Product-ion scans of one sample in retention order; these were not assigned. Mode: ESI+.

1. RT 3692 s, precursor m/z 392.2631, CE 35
{"peak_list": [[390.3950, 7], [374.9719, 22], [374.2926, 100], [357.1750, 24], [356.0908, 10], [342.7458, 31], [333.1324, 28], [320.1347, 15], [279.9949, 10], [278.7012, 22], [278.0956, 4], [276.2180, 23], [267.1319, 6], [261.8032, 19], [261.1525, 12], [241.1692, 25], [189.1501, 17], [173.1704, 13], [167.0709, 38], [151.0055, 8], [150.0430, 37], [149.0406, 35]]}

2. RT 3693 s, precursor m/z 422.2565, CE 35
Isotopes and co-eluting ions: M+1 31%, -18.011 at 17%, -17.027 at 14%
{"peak_list": [[405.1583, 22], [404.1331, 100], [395.3036, 7], [390.9951, 20], [386.9494, 93], [381.0154, 4], [377.2931, 9], [376.4450, 8], [373.1472, 15], [369.2613, 33], [359.3056, 15], [357.4204, 5], [355.2216, 30], [353.2365, 7], [340.9045, 14], [337.3472, 21], [334.0710, 3], [301.3079, 4], [288.0776, 19], [284.9200, 5], [279.0850, 5], [277.2687, 7], [275.2502, 6], [273.2902, 6], [260.8860, 9], [256.9218, 7], [255.0469, 10], [245.0354, 4], [241.0807, 10], [217.0860, 11], [199.1755, 4], [173.1331, 5], [161.9236, 8], [159.1588, 9], [150.0067, 4], [146.9824, 6]]}

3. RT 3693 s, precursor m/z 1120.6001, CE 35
{"peak_list": [[989.9570, 9], [963.8783, 100], [830.7422, 13], [626.8929, 27]]}

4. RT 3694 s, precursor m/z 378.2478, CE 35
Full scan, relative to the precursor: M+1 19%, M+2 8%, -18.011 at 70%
{"peak_list": [[360.8924, 78], [342.9517, 87], [328.1749, 41], [257.0927, 41], [213.2092, 17], [209.0101, 100], [112.8569, 72]]}

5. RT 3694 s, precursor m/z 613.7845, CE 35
{"peak_list": [[596.3036, 27], [595.2253, 59], [589.7283, 42], [583.2940, 18], [578.0257, 9], [568.7844, 14], [555.2259, 34], [554.5881, 60], [532.4030, 31], [525.5541, 23], [471.0935, 27], [465.1073, 7], [444.3824, 100], [397.3851, 11], [394.9830, 25], [356.1501, 34], [333.3153, 10], [285.2514, 32]]}

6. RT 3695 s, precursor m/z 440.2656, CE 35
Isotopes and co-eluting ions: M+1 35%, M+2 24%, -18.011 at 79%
{"peak_list": [[431.2275, 32], [422.3846, 24], [407.1320, 81], [352.3858, 39], [339.2923, 71], [313.1510, 84], [261.0425, 100]]}

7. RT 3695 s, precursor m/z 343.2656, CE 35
{"peak_list": [[325.3095, 100], [307.0649, 3]]}

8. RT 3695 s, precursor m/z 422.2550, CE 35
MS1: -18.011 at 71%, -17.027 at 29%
{"peak_list": [[404.9867, 31], [390.7201, 70], [381.2408, 38], [359.3634, 52], [353.7871, 79], [351.1696, 55], [330.6547, 100], [273.9693, 38], [264.1192, 55], [260.2869, 53], [259.0888, 18], [223.0122, 27], [167.1888, 36], [163.0386, 94]]}

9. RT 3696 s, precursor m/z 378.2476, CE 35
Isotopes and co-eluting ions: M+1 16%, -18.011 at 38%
{"peak_list": [[369.7455, 17], [361.0660, 100], [360.1368, 74], [346.3675, 23], [342.7682, 84], [340.8391, 18], [333.2203, 9], [329.3057, 14], [325.1688, 16], [320.9881, 6], [304.1306, 7], [292.2128, 8], [289.1530, 45], [273.1306, 12], [271.2409, 9], [262.0757, 9], [249.2055, 7], [235.0738, 16], [231.0489, 25], [229.1022, 7], [213.2468, 7], [211.2693, 11], [195.2412, 29], [184.2220, 6], [183.1049, 8], [172.8394, 8], [169.0757, 11], [166.9659, 10], [162.8179, 13], [139.1715, 23], [136.9906, 12], [125.1003, 7], [120.9378, 8], [118.9219, 8], [117.0768, 7], [112.8879, 19]]}

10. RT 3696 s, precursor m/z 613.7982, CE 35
{"peak_list": [[612.2023, 22], [596.5463, 6], [595.4152, 100], [582.9880, 73], [575.2332, 12], [570.1728, 19], [478.9132, 7], [455.3058, 24], [427.3991, 11], [415.2296, 11], [393.7716, 13], [381.2549, 9], [368.9318, 9], [219.0155, 10]]}

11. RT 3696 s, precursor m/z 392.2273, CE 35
{"peak_list": [[374.7890, 9], [374.0479, 38], [363.9514, 15], [355.3750, 16], [343.1954, 9], [334.2506, 9], [315.7901, 9], [306.0396, 13], [304.3197, 8], [280.1723, 14], [278.9147, 12], [250.9575, 11], [230.2444, 13], [225.2061, 10], [187.1576, 13], [181.1357, 5], [175.0677, 29], [173.0802, 19], [149.0573, 100], [116.8500, 7]]}

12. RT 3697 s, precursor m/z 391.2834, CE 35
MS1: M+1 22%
{"peak_list": [[375.1568, 57], [374.2234, 31], [372.8826, 17], [360.8186, 29], [356.1866, 16], [346.8738, 20], [343.2524, 34], [329.1745, 15], [326.9930, 15], [325.2139, 47], [308.3180, 16], [306.0364, 17], [280.1902, 54], [278.9111, 45], [272.2114, 14], [267.1448, 15], [261.2647, 39], [249.0438, 12], [239.0964, 18], [233.0020, 11], [195.1958, 58], [192.8262, 12], [183.0336, 23], [182.1631, 16], [181.2201, 18], [167.0682, 11], [164.9747, 21], [153.1307, 33], [151.1165, 47], [149.9811, 76], [148.9339, 100], [146.9417, 50], [141.0429, 10], [135.0662, 12], [126.8993, 21], [114.9139, 16]]}

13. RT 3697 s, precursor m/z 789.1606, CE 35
{"peak_list": [[772.0544, 39], [771.3008, 49], [767.2950, 100], [723.1471, 43], [338.2576, 34]]}

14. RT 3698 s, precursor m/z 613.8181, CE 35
{"peak_list": [[577.5518, 28], [569.6371, 16], [568.0385, 66], [533.1937, 27], [517.9504, 100], [455.6679, 87], [327.1758, 14], [277.3105, 39], [207.1551, 65]]}

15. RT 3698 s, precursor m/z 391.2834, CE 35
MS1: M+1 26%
{"peak_list": [[375.4239, 10], [374.4045, 27], [356.9612, 19], [339.0277, 7], [328.8378, 4], [320.0342, 5], [315.0762, 6], [306.8769, 5], [291.2892, 12], [287.0646, 6], [279.9139, 24], [278.8965, 39], [261.9435, 5], [260.7749, 20], [235.2677, 5], [229.2094, 6], [227.7771, 17], [226.0350, 6], [168.9481, 3], [168.0912, 14], [149.9700, 17], [148.9533, 100], [132.8723, 5], [120.9789, 7]]}

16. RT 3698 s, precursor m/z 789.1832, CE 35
{"peak_list": [[771.1857, 100], [751.4876, 35], [615.5699, 15], [411.2925, 26]]}

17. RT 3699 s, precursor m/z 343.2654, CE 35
{"peak_list": [[325.9054, 3], [325.2566, 100], [307.1062, 5]]}

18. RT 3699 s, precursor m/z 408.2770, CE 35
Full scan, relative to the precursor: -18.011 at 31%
{"peak_list": [[391.3932, 100], [390.3519, 51], [376.1682, 5], [366.8490, 30], [355.4027, 4], [345.2121, 40], [331.3067, 6], [236.2272, 6], [219.0812, 19], [192.9339, 17], [185.8297, 5], [174.9753, 9]]}

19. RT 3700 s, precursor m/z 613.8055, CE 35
{"peak_list": [[598.7722, 15], [596.5934, 30], [595.6793, 67], [594.8945, 32], [569.5231, 12], [568.2862, 100], [553.1401, 23], [549.5903, 9], [535.0357, 57], [525.1319, 78], [495.1816, 16], [385.2912, 35], [365.2568, 11], [361.2534, 58]]}

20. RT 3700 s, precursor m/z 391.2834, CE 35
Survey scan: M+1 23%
{"peak_list": [[375.1644, 100], [374.2667, 22], [361.2714, 6], [357.0693, 88], [356.4074, 8], [346.1001, 6], [343.3332, 46], [341.0069, 5], [332.2270, 22], [329.2380, 4], [327.3907, 5], [324.6543, 4], [314.8500, 11], [279.8279, 46], [279.2257, 22], [273.0578, 10], [269.1920, 54], [262.9637, 6], [233.1228, 9], [173.0199, 9], [171.1524, 14], [168.9187, 18], [168.0305, 37], [155.0574, 6], [150.0502, 31], [143.1675, 11], [139.0633, 24], [137.1392, 12]]}

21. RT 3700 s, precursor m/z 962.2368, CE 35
{"peak_list": [[868.4405, 100], [860.2592, 77], [667.9092, 92], [508.5702, 41], [326.1382, 65]]}

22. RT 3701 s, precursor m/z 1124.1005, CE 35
{"peak_list": [[1113.8645, 88], [1106.9827, 22], [1106.2974, 100], [993.4722, 34], [971.1975, 31], [779.5941, 24], [768.1985, 60]]}

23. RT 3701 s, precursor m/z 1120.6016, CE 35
{"peak_list": [[1062.3641, 100], [841.2290, 25]]}

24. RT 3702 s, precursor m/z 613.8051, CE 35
{"peak_list": [[595.5635, 17], [585.9153, 12], [584.3784, 21], [571.9879, 43], [554.3383, 73], [552.7742, 22], [491.9639, 61], [479.1200, 34], [474.2729, 54], [417.8788, 38], [397.0737, 39], [367.3386, 34], [358.3776, 48], [356.0212, 75], [346.6608, 100]]}

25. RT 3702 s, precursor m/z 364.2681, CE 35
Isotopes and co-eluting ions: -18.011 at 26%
{"peak_list": [[347.1491, 59], [346.2061, 100], [333.1456, 7], [328.7878, 48], [327.2778, 16], [319.0033, 21], [315.2161, 46], [313.1723, 5], [307.6892, 21], [306.1408, 18], [275.2732, 14], [267.1832, 13], [263.8730, 5], [247.9886, 9], [241.2123, 4], [232.1361, 8], [220.9972, 16], [207.0621, 6], [201.1531, 6], [186.1286, 9], [135.1115, 6], [128.9236, 10], [111.0906, 17]]}

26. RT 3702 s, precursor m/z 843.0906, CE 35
{"peak_list": [[822.9034, 48], [797.4241, 33], [787.7021, 42], [785.2108, 15], [736.3190, 100], [703.0875, 11], [525.4824, 45], [391.7781, 13]]}

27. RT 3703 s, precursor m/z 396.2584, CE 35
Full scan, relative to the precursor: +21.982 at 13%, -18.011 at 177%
{"peak_list": [[387.4252, 9], [379.3797, 30], [378.2325, 100], [368.2697, 10], [361.3433, 5], [352.2859, 6], [335.2825, 3], [319.1477, 10], [284.1368, 5], [271.2569, 4], [262.1077, 4], [232.8038, 3], [229.2115, 5], [188.1809, 5], [167.0578, 4], [153.0912, 6], [148.8683, 6]]}

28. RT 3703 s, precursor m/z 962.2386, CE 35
{"peak_list": [[944.0994, 100], [846.1194, 26], [349.7809, 14], [312.8693, 8]]}

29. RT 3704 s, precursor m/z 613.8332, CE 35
{"peak_list": [[595.8324, 44], [568.7073, 55], [543.7070, 100], [539.9389, 12], [506.8676, 20], [506.1567, 38], [499.4399, 15], [491.3245, 9], [442.9949, 51], [383.4420, 26], [353.2582, 36]]}

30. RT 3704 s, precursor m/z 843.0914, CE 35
{"peak_list": [[824.3145, 63], [806.1928, 82], [797.9839, 100], [797.0320, 30], [557.3419, 48], [341.1456, 33]]}

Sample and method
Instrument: LTQ-FT (Thermo Fisher Scientific)
This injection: blank or medium control
Data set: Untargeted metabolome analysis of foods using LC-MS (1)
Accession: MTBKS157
